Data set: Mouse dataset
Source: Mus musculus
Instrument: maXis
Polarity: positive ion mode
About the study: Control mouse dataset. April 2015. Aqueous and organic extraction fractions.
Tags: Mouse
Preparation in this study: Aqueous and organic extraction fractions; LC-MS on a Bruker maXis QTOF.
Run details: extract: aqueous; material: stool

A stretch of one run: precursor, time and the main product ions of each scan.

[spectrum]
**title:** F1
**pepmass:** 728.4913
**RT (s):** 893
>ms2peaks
512.658	277;
512.694	263;
561.399	259;
679.949	270;
685.433	792;
686.437	688;
706.461	256;
725.488	397;
726.126	318;
728.494	999

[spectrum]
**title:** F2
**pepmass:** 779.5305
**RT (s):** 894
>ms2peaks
216.917	191;
441.754	119;
442.286	138;
612.398	119;
727.763	136;
736.484	126;
759.684	121;
764.809	129;
776.264	193;
779.536	999

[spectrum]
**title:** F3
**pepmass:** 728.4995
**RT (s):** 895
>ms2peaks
223.138	182;
489.916	178;
649.923	182;
685.437	216;
686.437	191;
709.893	185;
725.161	239;
725.237	232;
726.142	234;
728.499	999

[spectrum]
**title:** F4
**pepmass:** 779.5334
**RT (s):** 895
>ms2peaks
374.225	133;
518.339	127;
638.085	137;
739.735	142;
764.498	182;
765.015	176;
773.856	135;
776.067	131;
776.564	139;
779.533	999

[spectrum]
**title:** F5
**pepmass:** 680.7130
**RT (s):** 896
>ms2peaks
380.235	181;
665.962	128;
677.160	140;
677.216	147;
677.710	153;
677.956	181;
678.231	170;
678.457	129;
678.688	125;
680.713	999

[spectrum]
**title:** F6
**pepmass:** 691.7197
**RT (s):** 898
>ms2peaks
226.953	207;
458.802	97;
547.346	99;
687.201	101;
688.727	146;
688.943	100;
688.990	153;
689.203	153;
689.715	151;
691.718	999

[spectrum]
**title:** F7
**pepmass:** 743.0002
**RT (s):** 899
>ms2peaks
175.135	342;
700.003	337;
727.999	570;
728.745	388;
739.264	410;
739.443	379;
739.731	730;
740.226	346;
740.537	429;
742.999	999

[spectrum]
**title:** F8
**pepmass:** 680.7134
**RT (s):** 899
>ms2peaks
233.175	238;
454.978	170;
505.352	184;
525.335	225;
554.369	221;
663.440	186;
677.453	283;
677.564	176;
677.952	236;
680.716	999

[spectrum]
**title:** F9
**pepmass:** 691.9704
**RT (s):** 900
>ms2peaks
467.302	110;
508.651	110;
576.868	110;
688.462	210;
688.711	135;
688.958	533;
689.214	198;
689.707	166;
689.902	120;
691.969	999

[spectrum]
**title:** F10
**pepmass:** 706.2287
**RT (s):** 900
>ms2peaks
329.863	345;
430.417	380;
651.960	321;
677.196	294;
689.202	290;
702.732	850;
702.978	831;
703.231	772;
703.713	294;
706.222	999

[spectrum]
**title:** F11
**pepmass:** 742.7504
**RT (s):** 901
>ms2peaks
461.210	131;
525.850	147;
699.739	168;
706.463	126;
724.669	137;
728.233	184;
739.293	129;
739.501	367;
740.023	128;
742.758	999

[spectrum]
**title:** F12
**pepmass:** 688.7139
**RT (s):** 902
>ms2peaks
391.920	754;
409.931	777;
438.289	777;
453.973	777;
485.064	754;
507.345	999;
576.396	777;
641.428	832;
665.947	843;
669.475	754

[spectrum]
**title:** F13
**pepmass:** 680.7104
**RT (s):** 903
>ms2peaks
313.197	98;
377.245	67;
620.397	63;
677.451	83;
677.702	128;
677.951	159;
678.040	64;
678.159	90;
678.461	87;
680.712	999

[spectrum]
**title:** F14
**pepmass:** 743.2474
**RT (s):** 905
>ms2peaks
215.151	496;
247.113	489;
449.970	523;
677.698	489;
712.850	523;
728.239	999;
728.491	707;
739.220	537;
741.477	503;
743.252	986

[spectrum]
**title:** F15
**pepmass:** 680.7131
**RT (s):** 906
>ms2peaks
409.270	134;
467.317	126;
496.321	121;
677.442	233;
677.705	253;
677.949	247;
677.991	127;
678.205	160;
678.707	130;
680.716	999

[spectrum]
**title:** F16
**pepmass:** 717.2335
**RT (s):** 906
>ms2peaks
357.744	129;
563.367	127;
699.464	202;
699.987	156;
701.846	126;
714.483	326;
714.730	246;
715.222	233;
715.274	129;
717.238	999

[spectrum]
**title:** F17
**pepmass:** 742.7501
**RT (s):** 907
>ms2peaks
554.368	221;
702.479	213;
706.226	301;
725.992	341;
728.245	334;
739.486	272;
739.745	521;
740.018	270;
740.240	270;
742.750	999

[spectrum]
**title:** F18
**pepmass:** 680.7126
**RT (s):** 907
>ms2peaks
409.280	105;
430.933	88;
435.282	107;
496.311	90;
677.434	179;
677.706	248;
677.955	239;
678.211	110;
678.455	124;
680.712	999

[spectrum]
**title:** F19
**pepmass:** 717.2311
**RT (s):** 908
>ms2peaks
175.135	247;
453.299	242;
460.299	200;
523.010	220;
699.975	208;
702.995	227;
713.979	230;
714.230	283;
714.487	337;
717.237	999

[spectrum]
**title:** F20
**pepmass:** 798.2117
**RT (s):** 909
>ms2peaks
226.950	282;
731.284	243;
753.756	237;
754.281	234;
779.203	243;
779.589	234;
782.331	240;
794.794	315;
795.024	432;
798.206	999

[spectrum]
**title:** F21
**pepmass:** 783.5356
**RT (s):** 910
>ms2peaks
429.265	196;
534.336	173;
680.456	287;
725.236	177;
742.737	192;
764.195	295;
764.545	273;
764.760	261;
765.012	211;
783.527	999

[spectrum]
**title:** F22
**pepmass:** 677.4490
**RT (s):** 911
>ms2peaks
215.149	431;
216.915	472;
270.983	456;
357.424	446;
379.247	401;
447.298	441;
497.332	558;
674.630	436;
675.478	406;
677.453	999

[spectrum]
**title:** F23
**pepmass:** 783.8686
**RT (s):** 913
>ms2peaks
226.951	191;
247.827	139;
429.789	131;
553.360	143;
739.488	135;
739.735	155;
764.522	147;
768.516	157;
768.560	137;
783.866	999

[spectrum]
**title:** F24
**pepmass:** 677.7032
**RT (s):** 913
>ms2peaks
186.122	689;
302.721	500;
380.253	702;
407.983	500;
409.268	770;
438.273	506;
447.287	506;
546.392	520;
554.359	999;
629.737	560

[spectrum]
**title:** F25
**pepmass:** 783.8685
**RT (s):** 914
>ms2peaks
226.949	131;
261.135	99;
424.270	99;
513.005	115;
570.352	108;
693.776	103;
739.999	97;
742.500	112;
779.834	97;
783.872	999

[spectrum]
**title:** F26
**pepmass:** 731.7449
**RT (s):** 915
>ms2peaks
232.112	147;
525.362	140;
714.472	147;
717.476	195;
723.180	185;
728.370	154;
728.499	226;
728.747	338;
729.007	233;
731.742	999

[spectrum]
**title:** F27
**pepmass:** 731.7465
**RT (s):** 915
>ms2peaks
226.960	205;
391.916	200;
692.192	175;
700.644	212;
714.467	186;
717.004	251;
717.235	486;
728.241	230;
728.752	274;
731.747	999

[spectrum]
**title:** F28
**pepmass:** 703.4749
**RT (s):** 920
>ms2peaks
158.969	599;
226.947	938;
402.263	738;
406.927	576;
416.266	607;
508.332	630;
547.876	999;
670.457	676;
680.421	576;
699.956	615

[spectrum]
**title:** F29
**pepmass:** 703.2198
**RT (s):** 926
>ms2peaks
194.024	862;
409.260	874;
411.250	824;
411.934	924;
455.297	899;
585.730	862;
645.694	912;
680.499	999;
701.472	924;
703.222	824

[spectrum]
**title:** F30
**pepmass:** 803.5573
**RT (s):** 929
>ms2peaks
202.119	128;
226.951	132;
695.208	117;
768.047	143;
768.271	145;
801.292	126;
801.608	147;
801.780	117;
802.038	119;
803.552	999

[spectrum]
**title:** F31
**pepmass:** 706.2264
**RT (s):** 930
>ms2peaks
226.948	215;
380.248	175;
667.202	195;
692.465	178;
702.927	205;
702.970	469;
703.480	518;
703.671	197;
703.765	333;
706.227	999

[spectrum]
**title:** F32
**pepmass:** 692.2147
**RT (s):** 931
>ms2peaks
358.724	249;
448.954	252;
473.979	367;
516.356	282;
583.393	380;
584.773	326;
612.404	269;
689.476	434;
689.523	330;
692.217	999

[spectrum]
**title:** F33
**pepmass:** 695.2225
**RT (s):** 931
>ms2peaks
467.312	92;
680.721	158;
681.471	87;
687.484	80;
691.716	110;
691.957	119;
692.222	271;
692.489	91;
692.721	181;
695.222	999

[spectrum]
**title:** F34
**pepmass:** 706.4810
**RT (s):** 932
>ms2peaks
226.947	180;
228.813	145;
368.228	133;
496.848	131;
516.333	133;
621.430	151;
691.955	133;
703.213	255;
703.707	259;
706.476	999

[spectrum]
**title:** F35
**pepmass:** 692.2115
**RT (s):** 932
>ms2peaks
117.089	270;
186.141	243;
409.279	234;
446.847	222;
463.984	252;
467.315	364;
467.979	237;
496.828	225;
512.666	246;
692.216	999

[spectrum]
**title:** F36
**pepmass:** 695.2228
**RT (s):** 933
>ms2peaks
671.469	100;
676.574	97;
680.718	128;
691.720	136;
691.966	208;
692.235	97;
692.456	164;
692.705	130;
692.960	125;
695.220	999

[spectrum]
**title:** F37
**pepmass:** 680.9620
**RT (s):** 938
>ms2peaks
134.999	113;
397.265	120;
411.254	114;
467.308	122;
487.655	122;
496.353	111;
584.397	111;
677.462	138;
678.072	125;
680.959	999

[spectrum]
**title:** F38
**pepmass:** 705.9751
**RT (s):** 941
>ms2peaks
469.324	364;
526.367	335;
527.029	236;
612.413	259;
612.916	275;
689.851	284;
690.258	252;
702.965	415;
703.243	240;
705.978	999

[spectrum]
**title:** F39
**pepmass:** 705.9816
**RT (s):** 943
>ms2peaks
335.205	699;
358.222	799;
525.339	999;
680.961	699;
689.453	699;
691.963	709;
692.791	729;
696.452	859;
696.699	709;
702.378	699

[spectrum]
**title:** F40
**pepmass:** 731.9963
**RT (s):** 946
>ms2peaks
195.149	169;
396.267	169;
570.757	177;
698.745	191;
717.231	169;
717.759	233;
718.483	228;
728.763	270;
728.971	218;
731.994	999

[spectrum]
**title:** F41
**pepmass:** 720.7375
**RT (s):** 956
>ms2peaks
175.138	154;
247.831	173;
425.264	161;
555.390	152;
684.899	152;
702.490	205;
706.219	279;
706.968	159;
717.992	228;
720.744	999

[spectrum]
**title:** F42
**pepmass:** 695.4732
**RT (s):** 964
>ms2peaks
117.960	138;
267.175	136;
351.734	211;
358.223	138;
366.215	131;
438.290	182;
545.366	245;
690.908	147;
692.049	136;
695.471	999

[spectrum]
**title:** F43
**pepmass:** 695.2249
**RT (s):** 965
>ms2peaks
158.961	173;
195.800	154;
380.768	158;
409.263	156;
409.770	230;
556.690	158;
568.168	163;
676.482	165;
692.446	165;
695.219	999

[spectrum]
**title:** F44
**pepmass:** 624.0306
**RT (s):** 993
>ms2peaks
393.971	42;
413.977	35;
455.985	28;
475.995	47;
477.987	75;
540.005	139;
541.009	21;
558.015	43;
622.028	999;
624.033	26

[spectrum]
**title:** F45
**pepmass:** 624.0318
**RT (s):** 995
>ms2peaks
393.972	28;
415.973	24;
455.987	20;
475.992	31;
477.989	51;
540.005	105;
541.007	22;
558.015	47;
622.029	999;
624.030	26

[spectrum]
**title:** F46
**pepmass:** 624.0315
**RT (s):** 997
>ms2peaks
393.970	46;
455.988	26;
475.994	24;
477.989	52;
540.005	118;
558.020	44;
622.029	999;
624.029	31

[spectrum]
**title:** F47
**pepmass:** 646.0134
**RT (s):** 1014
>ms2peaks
309.864	126;
466.829	115;
468.292	115;
470.487	122;
488.695	115;
499.049	133;
506.103	124;
512.872	150;
555.387	133;
644.011	999

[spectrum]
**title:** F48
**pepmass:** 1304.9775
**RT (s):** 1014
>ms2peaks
415.051	120;
683.945	292;
685.941	140;
701.959	999;
702.966	191;
703.964	472;
711.956	396;
712.945	151;
713.957	224;
920.658	122

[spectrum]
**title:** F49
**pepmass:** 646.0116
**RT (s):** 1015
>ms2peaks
97.026	72;
121.101	86;
341.239	65;
352.316	68;
437.842	66;
516.928	75;
542.383	70;
553.059	67;
622.023	118;
644.008	999

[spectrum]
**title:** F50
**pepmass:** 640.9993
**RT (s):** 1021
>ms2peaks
326.911	437;
361.312	483;
419.922	503;
510.428	522;
516.023	437;
518.998	529;
521.453	450;
527.940	430;
602.025	999;
603.020	596
